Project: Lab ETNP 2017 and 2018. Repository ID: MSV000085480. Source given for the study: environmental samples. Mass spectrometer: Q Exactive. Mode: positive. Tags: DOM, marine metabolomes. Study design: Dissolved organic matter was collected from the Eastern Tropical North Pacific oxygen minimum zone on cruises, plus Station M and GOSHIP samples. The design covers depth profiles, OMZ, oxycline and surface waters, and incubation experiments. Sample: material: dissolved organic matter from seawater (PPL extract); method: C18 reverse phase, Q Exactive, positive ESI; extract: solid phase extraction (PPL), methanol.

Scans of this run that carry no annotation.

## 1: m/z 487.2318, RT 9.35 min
M/Z  INTENSITY
93.0700  76
95.0856  73
107.0856  100
109.0649  64
109.1013  72
119.0856  78
121.0649  65
123.1173  59
133.1013  90
135.0807  60
137.0968  68
145.1018  67
157.1015  81
161.0963  69
163.1109  56
175.0758  58
195.1171  62
225.1280  72
307.1703  59
349.1799  61
427.2116  60
455.2082  82

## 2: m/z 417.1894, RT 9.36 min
M/Z  INTENSITY
119.0853  8
121.1008  8
133.1009  8
145.1009  8
147.1162  8
157.1005  8
171.1163  8
183.1167  7
187.1113  7
209.1324  8
213.1272  7
229.1217  8
237.1273  7
281.1531  7
283.1310  7
311.1634  7
325.1793  9
339.1949  9
367.1902  8
385.1611  8
399.2151  7
417.1865  100

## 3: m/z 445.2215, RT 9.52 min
M/Z  INTENSITY
81.0702  70
93.0700  51
95.0856  74
107.0856  100
109.0649  60
119.0859  69
121.1015  49
133.1014  62
147.1169  70
157.1015  55
159.1171  58
161.0964  53
171.1169  56
177.0912  56
185.1330  52
223.1120  51
251.1429  55
311.1643  49
321.1855  50
335.1636  64
413.1952  60
427.2112  67

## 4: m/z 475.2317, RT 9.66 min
M/Z  INTENSITY
93.0700  61
95.0861  59
107.0858  66
109.0650  61
119.0861  66
121.1013  51
131.0858  60
133.1012  100
135.0808  62
137.0966  50
145.1010  63
147.0809  50
147.1169  48
157.1012  59
161.0963  62
173.1323  54
185.0962  48
195.1174  53
199.1124  50
201.1269  58
309.1469  52
365.1743  48

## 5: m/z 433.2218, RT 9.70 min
M/Z  INTENSITY
105.0701  41
107.0854  56
109.1012  36
119.0857  100
120.0892  44
121.1010  36
123.0805  41
135.0805  38
157.1015  47
159.1175  37
173.0963  42
187.1118  35
199.1113  35
225.1278  48
239.1439  38
281.1537  52
295.1698  46
323.1638  43
341.1747  39
355.1902  37
383.1860  37
401.1958  49

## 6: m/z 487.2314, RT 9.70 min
M/Z  INTENSITY
81.0702  10
93.0698  8
95.0858  9
107.0855  13
109.0649  11
109.1011  8
119.0854  10
121.1013  11
123.0804  9
133.1015  11
135.0807  11
143.0853  8
145.1013  10
149.0964  9
157.1013  10
161.0958  8
171.1169  9
173.0958  11
173.1335  8
181.0854  7
183.1167  10
487.2337  100

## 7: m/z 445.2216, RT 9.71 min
M/Z  INTENSITY
81.0701  11
93.0700  15
95.0855  9
107.0857  10
119.0858  12
121.1014  11
123.0804  9
133.1011  11
145.1010  9
147.0807  11
147.1171  10
159.0808  8
171.1173  9
173.0967  9
197.1322  8
207.1169  8
239.1071  8
251.1429  14
293.1541  9
385.2012  11
427.2494  11
445.2269  100

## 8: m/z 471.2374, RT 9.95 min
M/Z  INTENSITY
81.0700  9
93.0701  8
95.0856  10
105.0699  9
107.0858  16
109.0647  11
109.1012  10
119.0857  10
121.1012  8
131.0858  9
133.1013  14
135.0806  8
135.1169  9
145.1013  9
157.1012  16
159.1170  10
171.1171  11
185.1317  9
217.1231  8
435.1978  9
439.2097  12
471.2418  100

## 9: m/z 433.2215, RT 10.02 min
M/Z  INTENSITY
81.0702  12
95.0858  13
107.0857  14
109.1013  11
119.0857  15
123.0805  11
133.1014  13
145.1016  12
149.0962  12
157.1015  15
169.1016  11
173.0966  12
173.1328  12
197.1326  11
209.1322  12
225.1276  14
253.1588  11
295.1693  13
341.1747  11
401.1931  19
415.2465  16
433.2252  100

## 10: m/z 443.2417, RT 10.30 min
M/Z  INTENSITY
81.0701  64
93.0697  71
95.0856  100
105.0699  64
107.0857  71
109.0650  60
119.0856  72
121.0649  60
121.1011  70
123.1167  61
133.1011  58
135.1170  55
145.1014  69
147.1175  60
157.1013  62
159.1170  70
161.0962  62
173.1329  75
187.1120  56
383.2211  62
411.2168  99
425.2734  53

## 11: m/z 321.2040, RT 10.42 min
M/Z  INTENSITY
81.0703  6
95.0857  9
107.0858  8
109.1015  8
119.0852  10
121.1016  6
123.1173  6
133.1019  7
145.1018  8
149.0971  6
159.1179  8
173.1334  6
183.1178  6
197.1341  5
229.1606  5
243.1759  5
247.1702  5
285.1873  6
289.1818  12
303.1976  6
303.2339  10
321.2058  100

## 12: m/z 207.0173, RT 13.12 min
M/Z  INTENSITY
115.9641  100
116.9719  7
133.9746  45
138.9801  2
156.9906  13
165.9910  9
184.0015  15
207.0177  3

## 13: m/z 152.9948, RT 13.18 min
M/Z  INTENSITY
79.9967  7
88.0042  20
88.9524  14
89.0020  100
97.0095  11
98.0072  49
98.0171  8
100.0142  29
101.0112  13
109.0193  5
111.0201  6
111.9683  64
112.0178  50
115.9640  6
117.9594  32
118.9674  4
121.0231  4
129.9789  32
133.9745  4
135.9700  19
140.9753  12
152.9949  6

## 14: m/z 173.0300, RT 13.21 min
M/Z  INTENSITY
90.9033  5
97.0077  3
99.0033  12
122.0193  63
131.9299  3
132.0036  15
145.0353  3
149.9405  13
150.0143  100
173.0302  6

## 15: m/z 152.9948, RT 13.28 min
M/Z  INTENSITY
79.9965  7
88.0044  18
88.0233  11
88.9525  15
89.0021  100
97.0096  11
98.0073  55
100.0144  31
101.0114  14
102.0220  5
109.0190  6
111.0204  5
111.0803  4
111.9684  84
112.0180  37
115.9641  7
117.9596  32
129.9790  42
130.0170  7
135.9702  16
140.9754  12
152.9950  5
